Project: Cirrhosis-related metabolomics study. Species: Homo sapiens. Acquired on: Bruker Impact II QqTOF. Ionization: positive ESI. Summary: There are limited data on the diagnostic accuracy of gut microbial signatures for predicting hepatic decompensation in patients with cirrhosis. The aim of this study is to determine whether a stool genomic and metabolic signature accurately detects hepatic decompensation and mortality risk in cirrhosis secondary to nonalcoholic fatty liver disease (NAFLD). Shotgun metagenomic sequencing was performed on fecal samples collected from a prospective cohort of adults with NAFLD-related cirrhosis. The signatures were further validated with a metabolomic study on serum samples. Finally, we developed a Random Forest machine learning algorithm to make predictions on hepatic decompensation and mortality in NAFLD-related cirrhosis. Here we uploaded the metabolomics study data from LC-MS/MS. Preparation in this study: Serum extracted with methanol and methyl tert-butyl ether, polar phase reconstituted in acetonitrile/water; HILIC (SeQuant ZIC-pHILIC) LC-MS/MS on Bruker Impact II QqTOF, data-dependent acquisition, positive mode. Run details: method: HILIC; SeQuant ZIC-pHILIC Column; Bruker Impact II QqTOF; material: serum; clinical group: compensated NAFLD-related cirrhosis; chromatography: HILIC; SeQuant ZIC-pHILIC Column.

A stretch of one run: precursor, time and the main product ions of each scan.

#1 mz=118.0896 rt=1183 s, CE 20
{"peaks": [[118.091, 100]]}

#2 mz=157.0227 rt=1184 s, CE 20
{"peaks": [[98.979, 100]]}

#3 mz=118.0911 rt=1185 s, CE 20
{"peaks": [[118.090, 100]]}

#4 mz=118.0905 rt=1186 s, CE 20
{"peaks": [[118.090, 100]]}

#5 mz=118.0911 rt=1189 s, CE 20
{"peaks": [[118.091, 100]]}

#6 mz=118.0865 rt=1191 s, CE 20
{"peaks": [[118.091, 100]]}

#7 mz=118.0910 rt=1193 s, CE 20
{"peaks": [[118.090, 100]]}

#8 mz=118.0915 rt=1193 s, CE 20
{"peaks": [[118.091, 100]]}

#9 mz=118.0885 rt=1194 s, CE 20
{"peaks": [[118.090, 100]]}

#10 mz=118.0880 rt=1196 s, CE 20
{"peaks": [[118.091, 100]]}

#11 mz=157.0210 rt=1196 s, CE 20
{"peaks": [[98.979, 100]]}

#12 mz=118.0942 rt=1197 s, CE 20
{"peaks": [[118.091, 100]]}

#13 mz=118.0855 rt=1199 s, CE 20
{"peaks": [[118.090, 100]]}

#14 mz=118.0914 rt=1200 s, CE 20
{"peaks": [[118.090, 100]]}

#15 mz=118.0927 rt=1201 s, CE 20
{"peaks": [[118.091, 100]]}

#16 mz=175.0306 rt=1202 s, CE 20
{"peaks": [[118.090, 100]]}

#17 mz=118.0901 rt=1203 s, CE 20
{"peaks": [[118.091, 100]]}

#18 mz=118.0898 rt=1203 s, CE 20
{"peaks": [[118.091, 100]]}

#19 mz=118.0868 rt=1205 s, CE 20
{"peaks": [[118.091, 100]]}

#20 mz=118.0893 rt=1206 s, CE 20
{"peaks": [[118.091, 100]]}

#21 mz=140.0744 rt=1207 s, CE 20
{"peaks": [[83.026, 100]]}

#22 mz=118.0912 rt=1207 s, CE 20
{"peaks": [[118.091, 100]]}

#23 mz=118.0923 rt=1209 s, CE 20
{"peaks": [[118.090, 100]]}

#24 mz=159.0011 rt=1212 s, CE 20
{"peaks": [[98.979, 100]]}

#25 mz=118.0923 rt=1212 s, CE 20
{"peaks": [[118.091, 100]]}

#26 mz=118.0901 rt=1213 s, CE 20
{"peaks": [[118.091, 100]]}

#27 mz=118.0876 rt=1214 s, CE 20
{"peaks": [[118.091, 100]]}

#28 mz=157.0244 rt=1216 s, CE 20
{"peaks": [[98.978, 100]]}

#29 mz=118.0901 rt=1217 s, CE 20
{"peaks": [[118.091, 100]]}

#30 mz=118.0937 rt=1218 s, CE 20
{"peaks": [[118.091, 100]]}

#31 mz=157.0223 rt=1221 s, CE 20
{"peaks": [[98.979, 100], [135.000, 39]]}

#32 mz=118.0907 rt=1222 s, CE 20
{"peaks": [[118.091, 100]]}

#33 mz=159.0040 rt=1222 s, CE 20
{"peaks": [[98.979, 100]]}

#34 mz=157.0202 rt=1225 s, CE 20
{"peaks": [[98.979, 100]]}

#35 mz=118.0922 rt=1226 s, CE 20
{"peaks": [[118.091, 100]]}

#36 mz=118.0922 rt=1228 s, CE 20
{"peaks": [[118.091, 100]]}

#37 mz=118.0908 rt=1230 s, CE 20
{"peaks": [[118.090, 100]]}

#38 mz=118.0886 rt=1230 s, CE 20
{"peaks": [[118.091, 100]]}

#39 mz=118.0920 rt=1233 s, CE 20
{"peaks": [[118.091, 100]]}

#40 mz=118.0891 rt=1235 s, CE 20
{"peaks": [[118.091, 100]]}

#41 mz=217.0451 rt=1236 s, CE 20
{"peaks": [[98.979, 100], [116.990, 48], [135.002, 22]]}

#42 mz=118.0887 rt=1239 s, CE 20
{"peaks": [[118.090, 100]]}

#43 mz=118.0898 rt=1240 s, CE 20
{"peaks": [[118.091, 100]]}

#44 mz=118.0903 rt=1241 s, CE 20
{"peaks": [[118.091, 100]]}

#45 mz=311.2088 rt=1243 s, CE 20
{"peaks": [[311.207, 100]]}

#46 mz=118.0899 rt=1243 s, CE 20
{"peaks": [[118.090, 100]]}

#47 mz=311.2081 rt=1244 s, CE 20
{"peaks": [[311.212, 100]]}

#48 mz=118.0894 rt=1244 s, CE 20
{"peaks": [[118.091, 100]]}

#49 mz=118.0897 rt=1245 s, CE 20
{"peaks": [[118.091, 100]]}

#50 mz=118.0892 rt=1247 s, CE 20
{"peaks": [[118.090, 100]]}

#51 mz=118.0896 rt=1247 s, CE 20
{"peaks": [[118.091, 100]]}

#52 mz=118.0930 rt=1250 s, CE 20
{"peaks": [[118.091, 100]]}

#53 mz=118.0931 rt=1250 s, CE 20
{"peaks": [[118.091, 100]]}

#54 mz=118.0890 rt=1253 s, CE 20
{"peaks": [[118.090, 100]]}

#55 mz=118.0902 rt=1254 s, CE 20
{"peaks": [[118.090, 100]]}

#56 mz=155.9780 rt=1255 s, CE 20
{"peaks": [[98.979, 100]]}

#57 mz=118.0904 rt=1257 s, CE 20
{"peaks": [[118.090, 100]]}

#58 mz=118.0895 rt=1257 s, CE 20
{"peaks": [[118.091, 100]]}

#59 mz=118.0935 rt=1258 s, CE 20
{"peaks": [[118.090, 100]]}

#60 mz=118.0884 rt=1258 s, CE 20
{"peaks": [[118.091, 100]]}
